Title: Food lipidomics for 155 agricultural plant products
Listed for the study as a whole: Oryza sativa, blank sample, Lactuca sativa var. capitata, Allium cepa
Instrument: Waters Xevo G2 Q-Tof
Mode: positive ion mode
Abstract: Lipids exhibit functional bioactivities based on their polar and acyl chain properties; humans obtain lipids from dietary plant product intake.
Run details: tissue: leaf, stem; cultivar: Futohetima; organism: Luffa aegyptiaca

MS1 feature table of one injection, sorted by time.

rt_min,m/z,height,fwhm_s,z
9.58,183.149,7.1e2,4,-
9.58,819.756,6.1e2,2,-
9.58,1428.387,6.0e2,6,-
9.58,968.875,5.5e2,3,-
9.58,892.533,3.5e2,3,-
9.58,892.511,3.2e2,3,-
9.58,933.834,3.2e2,1,-
9.59,824.757,3.7e2,1,-
9.59,992.835,3.4e2,5,-
9.59,327.308,3.4e2,2,-
9.59,932.855,6.7e2,2,-
9.59,893.821,5.1e2,1,-
9.59,547.515,4.8e2,6,-
9.59,111.093,1.3e3,16,-
9.59,170.127,1.0e3,3,-
9.59,893.546,5.8e2,2,-
9.59,125.105,4.3e2,5,-
9.60,190.959,9.7e2,15,-
9.60,756.564,6.3e2,3,-
9.60,818.775,8.2e2,3,-
9.60,873.593,3.5e2,3,-
9.61,969.868,6.6e2,2,-
9.61,712.493,6.4e2,5,-
9.61,151.125,5.4e2,2,-
9.61,689.491,5.2e2,2,-
9.61,758.586,4.7e2,2,-
9.61,156.143,3.1e2,2,-
9.61,536.442,1.2e3,2,-
9.61,537.433,6.7e2,2,1
9.61,968.848,6.6e2,1,-
9.61,188.957,6.3e2,3,-
9.61,973.871,4.6e2,2,-
9.61,690.513,4.4e2,3,-
9.62,170.131,1.6e3,13,-
9.62,167.036,5.0e2,2,-
9.62,199.175,3.2e2,1,-
9.62,149.934,9.1e2,3,-
9.63,409.383,7.1e2,10,1
9.63,139.122,6.7e2,2,-
9.63,931.857,1.4e3,1,-
9.63,714.497,4.5e2,3,-
9.63,129.105,5.1e2,4,-
9.64,971.871,6.0e2,7,-
9.64,782.559,5.0e2,2,-
9.64,1366.427,3.7e2,2,-
9.64,998.903,1.0e3,5,-
9.64,450.351,5.5e2,2,-
9.64,693.454,4.3e2,2,-
9.64,766.738,4.1e2,2,-
9.64,156.140,3.8e2,2,-
9.64,695.473,3.2e2,2,-
9.64,985.901,3.2e2,5,-
9.65,688.492,1.0e3,4,-
9.65,958.877,9.4e2,6,-
9.65,1006.892,9.5e2,5,-
9.65,147.928,8.6e2,1,-
9.65,188.961,8.2e2,2,-
9.65,984.874,4.8e2,4,1
9.65,714.526,3.4e2,3,-
9.65,1049.895,3.4e2,3,-
9.65,111.118,3.3e2,2,-
9.66,997.900,8.3e2,2,-
9.66,183.150,6.7e2,7,-
9.66,758.550,4.5e2,5,-
9.66,158.154,3.6e2,16,-
9.67,986.888,6.0e2,3,-
9.67,301.215,4.4e2,2,-
9.67,710.463,4.3e2,3,-
9.67,999.881,3.8e2,3,-
9.68,114.092,8.0e2,5,-
9.68,786.596,4.3e2,3,-
9.68,893.547,1.2e3,3,-
9.68,895.530,6.3e2,1,-
9.68,999.922,5.4e2,3,-
9.68,780.554,5.3e2,3,-
9.68,151.122,4.9e2,3,-
9.68,195.122,4.7e2,2,-
9.68,129.101,4.0e2,4,-
9.68,1008.899,3.9e2,2,-
9.68,961.807,3.6e2,3,-
9.69,907.513,8.9e2,2,-
9.69,128.105,6.5e2,7,-
9.69,207.158,5.4e2,11,-
9.69,892.522,4.0e2,2,-
9.69,171.156,3.7e2,2,-
9.69,149.019,6.0e2,3,-
9.69,730.472,5.9e2,2,-
9.69,155.122,5.0e2,4,-
9.69,118.084,3.9e2,2,-
9.69,688.699,7.4e2,4,-
9.69,171.149,5.2e2,6,-
9.69,1006.877,4.9e2,3,-
9.69,714.494,4.3e2,3,-
9.69,338.339,3.7e2,4,-
9.70,997.898,1.2e3,1,-
9.70,279.160,4.1e2,8,-
9.70,1063.962,3.5e2,3,-
9.70,1090.926,6.1e2,3,-
9.70,156.143,5.1e2,1,-
9.70,959.867,4.7e2,1,-
9.70,1007.893,4.1e2,2,-
9.70,711.474,3.1e2,3,-
9.71,689.701,3.6e2,6,-
9.72,756.553,7.5e2,5,-
9.73,1034.880,3.4e2,9,-
9.74,688.497,1.1e3,4,-
9.74,537.454,3.3e2,4,-
9.74,219.175,3.1e2,3,-
9.75,1109.749,8.9e2,7,-
9.75,183.151,8.1e2,6,-
9.75,1077.921,3.7e2,5,-
9.75,1049.907,1.3e3,8,-
9.75,1025.821,1.0e3,7,1
9.75,1136.957,7.2e2,7,1
9.75,171.130,3.7e2,5,-
9.76,1023.875,1.6e3,5,1
9.76,880.829,7.0e2,8,-
9.76,1091.935,4.9e2,5,-
9.77,170.128,1.1e3,6,-
9.77,149.025,1.1e3,21,-
9.77,1137.946,7.2e2,7,-
9.77,1150.969,7.1e2,3,1
9.77,149.927,5.6e2,5,-
9.77,893.558,5.4e2,6,-
9.78,1112.747,1.0e3,5,-
9.78,1090.908,6.9e2,7,-
9.78,1050.907,6.5e2,5,-
9.78,1110.756,6.5e2,7,-
9.78,190.958,6.4e2,5,-
9.78,151.124,4.5e2,7,-
9.78,392.281,4.4e2,5,-
9.78,710.477,4.4e2,8,-
9.78,1004.844,3.1e2,3,-
9.79,906.852,1.1e3,7,1
9.79,1064.904,7.4e2,5,-
9.79,873.591,6.1e2,3,-
9.79,114.095,5.9e2,7,-
9.79,1076.904,4.5e2,3,-
9.79,1025.858,4.5e2,5,1
9.80,893.536,1.4e3,5,-
9.80,982.891,1.2e3,4,-
9.80,792.558,5.3e2,3,-
9.80,712.488,3.9e2,7,-
9.80,948.886,3.5e2,3,-
9.80,716.524,3.2e2,11,-
9.81,147.932,1.4e3,7,-
9.81,1024.916,6.9e2,3,-
9.81,714.519,6.5e2,5,-
9.81,171.152,6.1e2,8,-
9.82,1048.890,1.4e3,3,-
9.83,188.959,9.3e2,7,-
9.83,1047.887,8.3e2,3,-
9.83,983.876,7.7e2,5,-
9.83,766.747,6.0e2,7,-
9.83,908.837,5.6e2,6,-
9.83,695.457,3.5e2,5,-
9.84,983.888,8.7e2,5,-
9.84,689.497,3.6e2,8,-
9.85,688.485,9.4e2,8,-
9.85,1087.903,4.0e2,3,-
9.85,975.899,3.7e2,2,-
9.85,338.338,3.4e2,5,-
9.86,1047.905,6.8e2,2,-
9.86,248.163,4.2e2,1,-
9.86,782.571,3.6e2,3,-
9.86,984.893,3.3e2,5,-
9.86,183.148,8.0e2,8,-
9.86,907.525,6.4e2,2,1
9.87,536.448,7.8e2,2,-
9.87,199.172,4.7e2,5,-
9.87,537.441,4.6e2,8,-
9.87,758.550,4.4e2,2,-
9.87,536.420,4.8e2,2,-
9.87,427.378,4.7e2,5,-
9.88,893.531,1.4e3,2,-
9.88,894.546,8.8e2,3,-
9.88,714.480,7.8e2,4,-
9.88,873.581,4.6e2,6,-
9.88,780.550,3.2e2,2,-
9.88,1023.898,6.7e2,2,-
9.88,690.500,6.7e2,6,-
9.89,1063.904,5.6e2,2,-
9.89,137.110,4.6e2,2,-
9.89,251.185,3.5e2,3,-
9.89,1048.915,6.2e2,1,-
9.89,714.509,5.6e2,2,-
9.89,836.779,4.5e2,1,-
9.89,1501.455,3.6e2,3,-
9.90,536.434,9.8e2,7,1
9.90,690.512,7.1e2,3,-
9.90,1063.953,3.4e2,1,-
9.90,743.497,3.0e2,2,-
9.90,688.495,8.0e2,4,-
9.90,155.117,7.1e2,13,-
9.90,758.571,5.7e2,2,-
9.90,545.508,4.3e2,1,-
9.90,971.871,4.3e2,2,-
9.91,1047.887,4.9e2,2,-
9.91,934.855,4.5e2,2,-
9.91,129.105,3.6e2,5,-
9.91,188.956,6.5e2,2,-
9.91,450.361,4.5e2,5,-
9.92,712.496,5.4e2,3,-
9.92,1498.437,4.7e2,3,-
9.92,1062.938,4.4e2,2,1
9.92,970.876,9.3e2,4,1
9.93,1502.443,4.8e2,2,-
9.93,975.891,4.2e2,2,-
9.93,690.484,3.5e2,3,-
9.93,546.519,3.3e2,4,-
9.93,908.523,3.3e2,3,-
9.93,436.341,3.0e2,7,-
9.93,1499.425,7.4e2,2,-
9.93,756.719,6.0e2,3,-
9.93,427.372,5.9e2,2,1
9.93,1503.413,4.5e2,3,1
9.93,301.219,4.3e2,2,-
9.93,888.859,4.0e2,5,-
9.94,871.566,1.4e3,3,-
9.94,147.932,1.3e3,12,-
9.94,1500.395,9.8e2,6,-
9.94,888.839,6.4e2,2,-
9.94,872.584,1.1e3,8,-
9.94,1498.405,4.6e2,5,-
9.94,710.468,3.3e2,3,-
9.95,427.381,6.4e2,2,-
9.95,151.124,5.2e2,9,-
9.95,895.549,4.4e2,8,-
9.95,860.819,3.9e2,3,-
9.95,907.526,3.7e2,2,-
9.95,695.466,3.2e2,2,-
9.96,974.921,4.5e2,3,-
9.96,851.773,4.4e2,1,-
9.96,894.839,3.5e2,3,-
9.96,536.436,1.0e3,10,-
9.96,846.812,1.3e3,3,-
9.96,959.903,7.0e2,2,-
9.96,1501.388,4.6e2,4,1
9.96,949.676,4.1e2,2,-
9.96,973.904,3.9e2,2,-
9.97,887.840,5.7e2,2,-
9.97,894.547,5.2e2,7,-
9.97,934.867,4.7e2,2,-
9.97,156.138,4.5e2,4,-
9.97,758.569,5.1e2,3,-
9.97,149.925,5.0e2,2,-
9.98,171.147,9.0e2,3,-
9.98,149.022,8.4e2,3,-
9.98,900.834,4.8e2,4,-
9.98,1501.430,4.4e2,3,1
9.98,450.354,4.9e2,2,-
9.98,427.375,3.6e2,3,-
9.98,900.863,3.2e2,3,-
9.99,871.577,1.4e3,10,-
9.99,756.549,7.0e2,4,-
9.99,279.158,6.4e2,3,-
9.99,860.792,5.2e2,2,-
9.99,973.892,3.9e2,3,-
10.00,1499.399,4.7e2,2,-
10.00,688.482,8.3e2,5,-
10.00,155.118,6.7e2,4,-
10.00,1439.460,3.5e2,2,-
10.00,713.480,3.2e2,3,-
10.01,392.284,5.6e2,5,-
10.01,847.800,4.5e2,1,-
10.01,171.140,4.1e2,3,-
10.01,1001.913,4.3e2,2,-
10.02,129.102,6.0e2,10,-
10.02,893.533,5.6e2,1,-
10.02,142.124,5.3e2,4,-
10.02,301.212,4.2e2,7,-
10.02,338.342,4.1e2,5,-
10.02,1062.941,4.1e2,2,-
10.02,860.818,4.0e2,2,-
10.02,958.880,1.6e3,6,1
10.02,710.467,3.1e2,2,-
10.03,859.829,6.5e2,2,-
10.03,690.503,6.1e2,8,-
10.03,887.846,3.5e2,1,-
10.04,149.024,1.0e3,18,-
10.04,151.125,5.2e2,4,-
10.04,999.910,4.4e2,2,-
10.04,207.161,4.1e2,6,-
10.04,710.483,4.1e2,3,-
10.04,139.127,3.9e2,4,-
10.04,871.526,3.5e2,2,-
10.04,142.127,3.4e2,1,-
10.04,714.514,3.4e2,2,-
10.05,873.581,3.2e2,2,-
10.05,888.852,6.6e2,3,-
10.05,759.569,3.6e2,1,-
10.05,936.851,3.2e2,1,-
10.05,758.581,3.2e2,2,-
10.06,1000.880,3.3e2,2,-
10.06,781.562,3.1e2,2,-
10.06,155.118,6.8e2,4,-
10.06,546.499,5.0e2,2,-
10.06,190.959,8.8e2,8,-
10.06,450.356,4.7e2,5,-
10.06,112.112,4.2e2,4,-
10.06,873.551,3.6e2,2,-
10.06,142.124,3.5e2,1,-
10.07,920.848,3.4e2,2,-
10.07,114.092,1.1e3,2,-
10.07,1000.910,5.1e2,2,-
10.07,712.499,5.0e2,6,-
10.07,756.558,5.0e2,3,-
10.07,392.294,4.2e2,3,-
10.07,689.500,4.2e2,3,-
10.07,693.433,4.0e2,4,-
10.07,199.167,3.7e2,2,-
10.08,128.107,8.3e2,3,-
10.08,888.861,5.0e2,3,-
10.08,211.168,3.1e2,2,-
10.08,537.442,6.4e2,4,-
10.08,158.154,6.1e2,2,-
10.08,338.343,3.4e2,2,-
10.09,889.828,4.4e2,2,-
10.09,427.378,7.2e2,2,-
10.09,894.534,3.9e2,2,-
10.10,1034.907,5.1e2,5,-
10.10,847.795,4.6e2,2,-
10.10,199.173,3.9e2,2,-
10.10,960.886,3.8e2,3,-
10.10,1428.965,3.7e2,2,-
10.10,691.498,3.1e2,2,-
10.11,190.956,1.0e3,4,-
10.11,111.091,8.3e2,2,-
10.11,190.961,9.5e2,5,-
10.11,1075.952,3.4e2,3,-
10.12,758.562,3.6e2,3,-
10.12,768.764,4.4e2,2,-
10.12,338.346,3.8e2,4,-
10.13,690.520,3.5e2,4,-
10.13,153.095,3.8e2,2,-
10.13,1076.956,3.2e2,2,-
10.14,871.568,1.4e3,8,1
10.14,536.426,8.3e2,3,-
10.14,769.759,3.8e2,2,-
10.14,895.556,3.4e2,6,-
10.14,1058.987,6.3e2,2,-
10.14,167.036,5.1e2,1,-
10.14,894.525,3.1e2,5,-
10.15,169.134,1.7e3,38,-
10.15,1000.932,3.5e2,3,-
10.15,710.466,3.4e2,6,-
10.15,910.843,3.2e2,3,-
10.15,149.932,1.5e3,4,-
10.15,139.123,7.5e2,7,-
10.15,690.491,6.3e2,3,-
10.15,713.487,4.9e2,2,-
10.15,756.549,4.1e2,5,-
10.15,892.535,3.5e2,3,-
10.15,986.908,3.4e2,4,-
10.16,768.756,5.3e2,4,-
10.16,714.498,4.0e2,4,-
10.16,151.123,5.6e2,7,-
10.16,279.168,3.5e2,2,-
10.17,984.894,1.3e3,5,-
10.17,1025.914,4.0e2,3,-
10.17,693.459,3.9e2,4,-
10.17,695.463,3.9e2,2,-
10.17,128.108,9.9e2,26,-
10.17,893.538,8.3e2,9,-
10.17,536.415,4.8e2,2,-
10.18,171.150,6.9e2,2,-
10.18,537.448,6.6e2,3,-
10.18,142.123,5.5e2,5,-
10.18,695.449,4.3e2,3,-
10.18,1025.933,4.0e2,2,-
10.19,1026.938,5.1e2,5,-
10.19,392.291,4.6e2,2,-
10.19,758.557,3.5e2,3,-
10.20,1050.899,8.5e2,2,-
10.20,714.478,3.5e2,2,-
10.20,112.113,3.3e2,2,-
10.20,786.606,3.3e2,1,-
10.21,688.494,7.7e2,4,-
10.21,142.125,4.8e2,3,-
10.21,757.565,4.8e2,3,-
10.21,206.157,3.6e2,2,-
10.21,137.108,3.6e2,2,-
10.21,909.867,3.4e2,3,-
10.21,690.506,7.2e2,3,-
10.21,536.445,7.1e2,4,-
10.21,427.377,5.2e2,3,-
10.21,911.864,3.3e2,2,-
10.22,872.583,1.1e3,2,1
10.22,125.110,4.7e2,2,-
10.22,1076.912,4.4e2,1,-
10.22,747.603,4.1e2,3,-
10.22,907.500,3.1e2,2,-
10.23,894.537,6.5e2,3,-
10.23,139.125,6.2e2,3,-
10.23,251.176,4.3e2,2,-
10.23,1077.933,4.0e2,3,-
10.23,338.340,3.3e2,4,-
10.23,167.037,3.3e2,3,-
10.23,199.170,7.3e2,1,-
10.23,910.833,7.3e2,2,-
